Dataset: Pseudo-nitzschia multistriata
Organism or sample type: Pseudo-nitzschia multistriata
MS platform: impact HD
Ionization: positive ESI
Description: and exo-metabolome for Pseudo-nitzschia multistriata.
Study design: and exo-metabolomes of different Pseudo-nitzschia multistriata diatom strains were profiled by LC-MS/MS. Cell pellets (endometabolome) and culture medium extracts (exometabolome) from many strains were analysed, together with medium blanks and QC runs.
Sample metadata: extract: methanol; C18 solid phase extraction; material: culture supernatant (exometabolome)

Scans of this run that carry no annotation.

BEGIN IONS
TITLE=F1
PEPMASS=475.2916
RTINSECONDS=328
473.341 39
473.276 6
419.226 6
365.173 8
364.164 16
363.160 83
308.098 17
307.092 79
255.080 4
252.028 11
251.026 100
200.993 8
190.989 4
189.015 23
188.986 8
186.995 8
174.998 15
172.981 11
162.975 5
160.979 10
151.043 5
147.083 7
136.938 4
133.066 4
130.965 8
124.051 5
123.043 13
95.044 4
END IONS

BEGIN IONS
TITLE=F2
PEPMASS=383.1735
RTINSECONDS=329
383.173 100
381.382 3
380.382 3
303.210 5
215.198 3
214.191 14
200.213 5
186.157 3
160.917 4
151.119 2
151.042 2
147.080 3
144.903 2
142.905 65
139.041 4
135.083 2
135.048 2
124.049 7
123.079 2
123.042 7
121.063 3
111.042 2
109.062 3
107.046 2
105.031 2
98.943 2
97.060 2
95.044 2
END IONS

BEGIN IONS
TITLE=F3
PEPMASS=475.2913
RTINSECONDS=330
475.294 5
473.341 34
399.293 11
364.166 19
363.160 64
333.186 5
331.181 7
315.171 5
308.101 5
307.094 79
252.030 14
251.026 100
225.091 7
209.059 8
200.992 7
191.009 7
189.015 20
187.000 13
174.996 12
160.981 14
148.980 6
137.062 5
130.964 5
124.050 11
123.044 9
121.064 5
109.060 6
97.022 5
END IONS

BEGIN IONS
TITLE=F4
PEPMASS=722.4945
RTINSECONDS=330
685.434 7
665.467 2
664.458 13
663.455 22
609.392 3
608.394 14
607.391 38
553.331 4
552.330 20
551.328 41
496.265 18
495.260 43
440.198 3
439.195 7
424.205 2
401.189 2
386.172 3
385.168 31
384.177 22
383.174 100
142.905 5
END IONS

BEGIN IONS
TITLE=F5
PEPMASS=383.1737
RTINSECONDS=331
383.174 100
381.183 3
303.211 14
247.112 2
228.248 6
214.193 17
200.213 7
186.153 4
179.079 4
161.068 2
160.918 5
149.062 2
147.084 3
142.905 67
137.099 2
137.061 4
128.108 2
125.057 3
124.052 7
123.044 5
121.066 4
119.048 2
109.061 3
109.025 3
107.045 3
98.943 2
95.044 3
93.027 3
END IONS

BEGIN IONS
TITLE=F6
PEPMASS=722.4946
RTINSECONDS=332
685.437 4
665.461 3
664.456 9
663.458 21
609.393 3
608.395 15
607.391 38
553.327 3
552.331 13
551.326 47
496.265 13
495.261 44
439.192 6
386.174 3
385.169 28
384.176 17
383.173 100
END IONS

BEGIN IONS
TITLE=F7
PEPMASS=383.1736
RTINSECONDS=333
383.174 100
365.199 2
303.212 8
223.072 3
189.101 2
177.059 2
169.057 2
161.100 3
161.067 2
160.919 5
153.057 3
151.083 2
149.098 2
142.905 79
137.061 6
135.080 2
125.053 2
124.048 5
123.080 5
123.042 5
123.005 4
121.060 3
121.022 2
119.048 2
109.025 3
107.045 2
98.941 3
95.040 3
END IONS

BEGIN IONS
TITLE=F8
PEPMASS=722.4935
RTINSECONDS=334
685.434 9
665.457 3
664.458 12
663.454 26
609.398 4
608.393 19
607.392 45
553.333 3
552.331 19
551.325 54
496.264 15
495.262 46
440.199 2
439.197 11
403.182 2
386.171 9
385.168 44
384.175 19
383.173 100
142.904 2
END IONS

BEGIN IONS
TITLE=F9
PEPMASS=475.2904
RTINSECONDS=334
473.342 37
473.298 8
449.158 6
419.233 5
399.301 9
364.167 18
363.160 78
308.098 16
307.093 90
292.066 5
252.031 11
251.026 100
218.035 5
203.032 7
200.994 10
195.075 5
191.011 5
189.015 19
174.996 16
160.979 4
147.082 5
133.067 5
124.049 14
123.079 4
115.037 8
109.060 6
109.024 6
99.036 5
END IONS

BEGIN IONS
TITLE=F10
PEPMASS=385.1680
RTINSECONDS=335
385.169 100
383.174 41
382.395 3
233.021 2
197.088 3
195.077 2
193.057 3
191.117 2
181.054 2
163.082 3
144.903 4
142.904 40
137.060 2
137.025 2
135.080 2
133.067 4
124.050 2
123.043 9
119.048 2
113.057 2
113.019 2
109.061 3
109.025 3
105.028 3
98.942 7
END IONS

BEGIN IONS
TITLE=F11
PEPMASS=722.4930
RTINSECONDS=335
686.444 3
685.433 15
665.456 3
664.456 15
663.457 36
661.430 3
609.400 6
608.394 20
607.392 62
605.364 3
553.333 5
552.327 25
551.324 76
497.268 5
496.266 25
495.261 69
493.355 3
439.197 16
426.193 5
403.186 3
387.189 3
386.171 14
385.169 96
384.176 15
383.174 100
124.048 2
123.081 3
121.065 2
END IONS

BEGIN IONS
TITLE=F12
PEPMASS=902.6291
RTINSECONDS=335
902.629 100
853.605 5
795.555 7
737.506 8
729.028 5
680.469 6
679.461 9
678.439 5
677.449 6
622.036 8
621.418 12
564.364 4
563.372 9
503.306 5
487.321 5
448.297 5
447.285 8
389.239 10
385.170 5
291.202 5
273.167 7
244.149 4
233.149 5
215.118 5
186.097 4
175.104 11
117.052 6
115.037 5
END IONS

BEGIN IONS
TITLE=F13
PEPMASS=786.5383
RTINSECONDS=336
664.460 23
663.457 36
608.393 22
607.389 56
552.330 14
551.324 41
497.273 6
496.272 9
495.262 21
449.239 6
448.249 6
447.285 7
439.194 6
385.172 14
383.169 7
363.160 6
352.211 5
335.193 5
331.196 5
310.296 7
251.069 5
139.046 5
133.051 12
127.084 6
124.050 77
122.059 100
121.064 6
115.037 12
END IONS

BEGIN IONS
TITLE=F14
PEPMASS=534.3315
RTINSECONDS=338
497.272 9
493.275 2
476.299 2
475.295 3
441.206 2
420.227 7
419.227 21
385.168 2
365.166 4
364.165 24
363.160 100
308.098 10
307.094 64
282.264 3
252.031 5
251.026 30
137.023 2
END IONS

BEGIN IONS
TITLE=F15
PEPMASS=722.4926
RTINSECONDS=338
686.447 5
685.439 36
665.464 5
664.461 16
663.460 42
609.390 4
608.395 31
607.390 65
553.341 6
552.329 33
551.326 100
497.264 4
496.262 24
495.263 83
494.347 4
493.350 6
440.205 4
439.195 14
387.160 4
386.170 7
385.168 58
384.178 8
383.174 36
207.103 3
173.125 8
137.022 4
133.051 4
115.074 5
END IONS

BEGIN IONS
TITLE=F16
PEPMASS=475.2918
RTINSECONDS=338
473.341 4
419.227 6
365.168 2
364.163 18
363.161 67
309.103 2
308.097 15
307.094 100
269.040 4
252.030 12
251.026 99
219.149 2
174.987 2
147.081 4
123.003 3
END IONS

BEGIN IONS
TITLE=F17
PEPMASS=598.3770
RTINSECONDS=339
595.370 2
595.338 2
427.202 2
385.168 3
363.162 5
307.092 3
125.051 6
124.050 100
123.060 2
123.004 2
122.058 20
END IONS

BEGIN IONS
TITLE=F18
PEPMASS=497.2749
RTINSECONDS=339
497.275 100
495.277 5
495.242 5
494.265 3
442.215 8
441.213 30
413.201 7
385.142 3
339.168 2
295.131 3
253.077 2
251.101 3
239.101 3
239.069 3
237.088 4
225.046 4
224.074 2
223.104 3
223.072 5
193.056 3
191.080 3
144.017 3
137.061 3
137.020 2
132.067 2
124.048 3
123.008 6
99.000 3
END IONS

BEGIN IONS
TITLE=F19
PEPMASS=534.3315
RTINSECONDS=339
497.275 7
475.293 4
420.230 6
419.226 16
404.191 2
365.165 3
364.164 24
363.160 100
308.098 9
307.094 57
252.031 4
251.026 26
END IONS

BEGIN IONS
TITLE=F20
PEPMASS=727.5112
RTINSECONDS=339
727.511 100
725.569 3
725.464 3
725.382 4
687.445 9
686.442 28
685.438 71
664.462 4
609.379 2
608.391 5
553.332 3
552.335 5
427.204 11
419.224 3
386.172 6
385.167 19
383.172 3
371.239 2
369.175 2
283.097 3
267.105 3
233.152 2
181.054 3
173.124 9
139.041 2
123.081 3
115.073 6
102.086 2
END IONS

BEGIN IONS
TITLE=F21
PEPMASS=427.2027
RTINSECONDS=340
427.203 100
425.221 1
387.169 1
386.172 1
385.168 10
351.169 1
348.245 1
347.241 6
255.101 1
237.088 1
219.113 1
195.074 1
165.061 1
160.917 1
144.908 1
142.905 23
132.990 1
124.050 1
123.043 1
123.002 1
111.041 1
95.041 1
END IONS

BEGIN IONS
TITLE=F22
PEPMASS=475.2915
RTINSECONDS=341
473.339 5
419.224 7
364.165 16
363.161 69
325.256 3
308.098 14
307.094 100
269.039 3
252.030 12
251.027 92
147.084 3
91.010 2
END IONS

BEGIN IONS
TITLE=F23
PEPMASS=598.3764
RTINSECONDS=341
595.382 2
595.344 3
427.201 5
363.160 3
295.095 2
127.085 2
125.053 9
124.050 100
122.059 23
END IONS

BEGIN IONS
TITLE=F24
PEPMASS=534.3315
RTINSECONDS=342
531.385 2
497.274 6
476.291 2
475.294 4
441.204 2
420.231 4
419.226 24
381.173 2
365.165 3
364.164 20
363.160 100
325.256 5
308.097 11
307.093 57
282.258 3
252.027 3
251.025 24
END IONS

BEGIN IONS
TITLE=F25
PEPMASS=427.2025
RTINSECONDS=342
427.203 100
386.172 1
385.169 3
348.245 1
347.241 6
237.089 1
179.079 1
160.918 1
144.903 1
142.904 24
124.048 2
123.044 1
109.062 1
97.022 1
END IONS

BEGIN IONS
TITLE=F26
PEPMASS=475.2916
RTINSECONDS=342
473.336 4
419.227 6
365.167 2
364.165 14
363.160 76
348.119 2
325.257 4
308.097 16
307.094 100
269.036 2
252.031 10
251.026 99
174.987 2
147.084 3
END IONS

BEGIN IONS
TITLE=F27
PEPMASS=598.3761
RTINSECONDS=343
427.198 4
363.162 7
307.093 2
125.053 11
124.050 100
123.043 2
122.058 17
END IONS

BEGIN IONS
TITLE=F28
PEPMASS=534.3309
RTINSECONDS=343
531.387 2
497.274 4
475.294 4
420.232 6
419.227 22
365.165 3
364.163 21
363.161 100
325.257 6
309.099 2
308.099 12
307.094 60
282.261 3
252.029 3
251.027 28
195.096 3
END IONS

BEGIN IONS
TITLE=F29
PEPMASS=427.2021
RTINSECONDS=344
427.202 100
385.171 1
348.244 1
347.241 5
339.146 1
303.216 1
160.916 2
144.903 1
142.904 19
139.043 1
137.096 1
124.050 2
123.045 1
95.042 1
END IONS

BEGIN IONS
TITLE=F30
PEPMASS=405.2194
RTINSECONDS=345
367.175 21
363.149 3
349.145 2
326.261 18
325.258 100
309.284 2
193.062 3
173.102 2
155.043 3
149.064 2
142.906 9
139.999 2
139.039 3
124.050 9
123.081 2
123.042 3
121.062 3
115.034 3
97.021 3
95.042 7
91.010 3
END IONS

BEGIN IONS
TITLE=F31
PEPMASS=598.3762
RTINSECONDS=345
596.360 3
595.352 3
364.162 2
363.163 6
325.259 2
125.053 11
124.050 100
123.044 3
122.059 16
END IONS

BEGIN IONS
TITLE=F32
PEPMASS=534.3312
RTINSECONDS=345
497.279 4
420.232 7
419.225 16
365.165 4
364.163 18
363.160 100
325.257 4
309.102 2
308.098 10
307.094 51
282.261 4
252.028 5
251.026 29
195.094 4
133.051 2
89.016 2
END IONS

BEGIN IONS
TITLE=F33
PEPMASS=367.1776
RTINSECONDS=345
367.179 40
365.183 7
307.136 3
284.278 3
237.089 3
209.051 3
181.093 4
160.916 9
149.099 3
147.047 3
143.905 3
142.905 100
137.101 5
137.061 6
135.081 3
124.049 8
123.043 17
109.065 3
107.045 4
99.003 4
98.947 3
97.022 6
END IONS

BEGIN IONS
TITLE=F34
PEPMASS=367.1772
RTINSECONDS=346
367.177 49
235.109 4
221.129 3
193.056 3
179.077 5
160.917 5
155.075 3
151.078 5
144.906 4
142.904 100
137.062 6
133.063 3
124.051 7
123.045 12
121.062 4
119.048 6
115.036 3
109.024 5
97.022 6
81.025 4
END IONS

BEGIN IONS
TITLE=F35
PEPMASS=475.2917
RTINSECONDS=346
473.342 6
473.232 4
472.234 12
419.228 3
365.162 2
364.165 13
363.160 60
348.125 2
325.262 2
309.099 3
308.097 14
307.094 81
269.039 4
252.031 11
251.026 100
147.085 2
142.906 2
END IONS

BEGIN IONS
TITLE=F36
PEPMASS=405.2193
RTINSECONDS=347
405.222 15
403.257 8
367.177 100
349.145 7
327.260 9
326.257 39
325.257 96
255.108 5
181.058 9
160.916 11
159.086 6
153.021 6
142.904 70
135.042 8
124.047 11
123.040 7
99.003 6
97.024 7
END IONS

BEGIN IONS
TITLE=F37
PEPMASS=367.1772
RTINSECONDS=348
367.176 39
293.128 4
237.085 6
227.122 3
209.051 4
199.939 3
183.034 4
179.037 3
160.915 11
159.083 3
151.115 4
142.905 100
139.041 4
137.020 3
133.066 11
124.047 8
123.046 10
123.004 7
121.064 4
109.062 4
END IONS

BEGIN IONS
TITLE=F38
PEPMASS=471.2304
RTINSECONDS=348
471.230 100
469.311 2
427.209 1
392.274 1
391.269 4
367.270 1
363.162 4
307.093 4
251.027 4
160.918 1
144.900 1
142.904 16
124.047 1
123.042 1
END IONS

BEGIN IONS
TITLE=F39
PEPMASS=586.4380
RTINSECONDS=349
586.441 11
559.015 3
558.016 19
532.369 2
531.375 10
530.372 37
476.320 5
475.987 3
475.310 36
474.306 100
455.978 3
420.253 3
419.241 7
418.240 42
393.965 2
369.287 11
363.169 5
362.177 16
306.108 3
179.077 2
123.080 3
123.042 2
114.053 3
109.061 2
END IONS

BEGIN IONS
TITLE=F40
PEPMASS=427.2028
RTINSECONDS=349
427.202 100
424.452 1
386.171 2
385.171 4
367.176 2
347.234 5
267.103 2
237.087 2
197.091 1
185.102 2
179.083 2
165.023 2
155.035 2
151.065 6
142.904 32
139.042 2
137.063 2
137.023 2
135.081 2
133.048 2
124.050 9
123.042 5
120.990 2
109.022 2
107.044 2
102.084 2
97.057 2
89.017 2
END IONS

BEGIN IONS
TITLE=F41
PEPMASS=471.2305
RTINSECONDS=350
471.230 100
469.309 1
392.274 1
391.271 4
363.160 2
351.272 1
307.096 3
251.026 2
160.920 1
144.901 1
142.905 15
124.049 1
END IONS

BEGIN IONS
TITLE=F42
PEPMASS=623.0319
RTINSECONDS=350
623.032 100
558.014 26
541.008 9
540.004 82
477.984 36
475.989 19
457.977 4
455.981 15
415.963 12
413.967 12
393.960 19
351.948 6
331.940 7
289.926 5
269.918 4
END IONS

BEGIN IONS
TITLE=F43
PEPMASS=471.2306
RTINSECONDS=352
471.230 100
469.306 1
392.271 1
391.268 4
367.275 1
363.160 1
347.243 1
307.094 2
251.026 2
195.095 1
160.919 1
144.903 1
142.905 13
124.050 1
END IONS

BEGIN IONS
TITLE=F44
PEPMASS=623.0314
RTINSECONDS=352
623.033 100
558.015 31
541.004 13
540.004 80
478.982 5
477.983 31
475.987 20
457.979 5
455.980 15
415.962 12
413.968 9
413.316 7
393.960 14
369.286 4
353.944 5
351.946 8
331.940 8
END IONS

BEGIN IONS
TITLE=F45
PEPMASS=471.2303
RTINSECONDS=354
471.231 100
469.379 1
469.309 3
427.209 1
392.273 1
391.333 1
391.271 3
367.269 1
363.160 2
351.277 1
308.102 1
307.095 2
251.027 4
238.090 1
237.087 1
195.097 3
183.033 1
181.056 1
179.037 1
160.919 1
147.086 1
144.902 1
143.906 1
142.905 17
133.050 4
107.031 1
102.050 1
89.016 2
END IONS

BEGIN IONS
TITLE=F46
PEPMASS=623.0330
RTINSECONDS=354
623.032 100
621.415 6
558.012 33
541.008 14
540.004 86
477.983 37
475.989 22
471.227 4
457.980 9
457.342 11
455.981 20
415.965 9
413.968 9
413.313 23
393.961 20
369.285 4
351.946 7
331.936 8
329.944 4
291.921 4
289.926 5
287.930 5
END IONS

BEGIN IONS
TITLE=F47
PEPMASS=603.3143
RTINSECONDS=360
603.315 100
601.464 1
524.355 1
523.358 2
516.261 1
515.258 1
484.369 1
483.357 5
458.348 1
457.346 2
413.310 1
197.050 1
END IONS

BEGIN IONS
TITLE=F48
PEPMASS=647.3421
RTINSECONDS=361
647.342 100
567.378 1
560.296 1
559.282 1
528.393 1
527.387 4
501.373 1
457.346 1
END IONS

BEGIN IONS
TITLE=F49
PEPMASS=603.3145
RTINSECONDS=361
603.314 100
601.451 1
601.340 1
524.362 1
523.357 2
519.259 1
515.262 1
484.361 1
483.361 5
457.345 1
313.145 1
123.001 1
END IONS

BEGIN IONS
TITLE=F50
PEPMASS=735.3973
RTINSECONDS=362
735.397 100
648.349 1
647.339 1
634.456 1
633.464 1
616.445 1
615.443 2
457.339 1
202.154 1
END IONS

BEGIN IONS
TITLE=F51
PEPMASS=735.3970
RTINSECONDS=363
735.397 100
648.354 1
647.342 1
635.460 1
634.457 1
616.448 1
615.445 2
507.363 1
202.154 1
END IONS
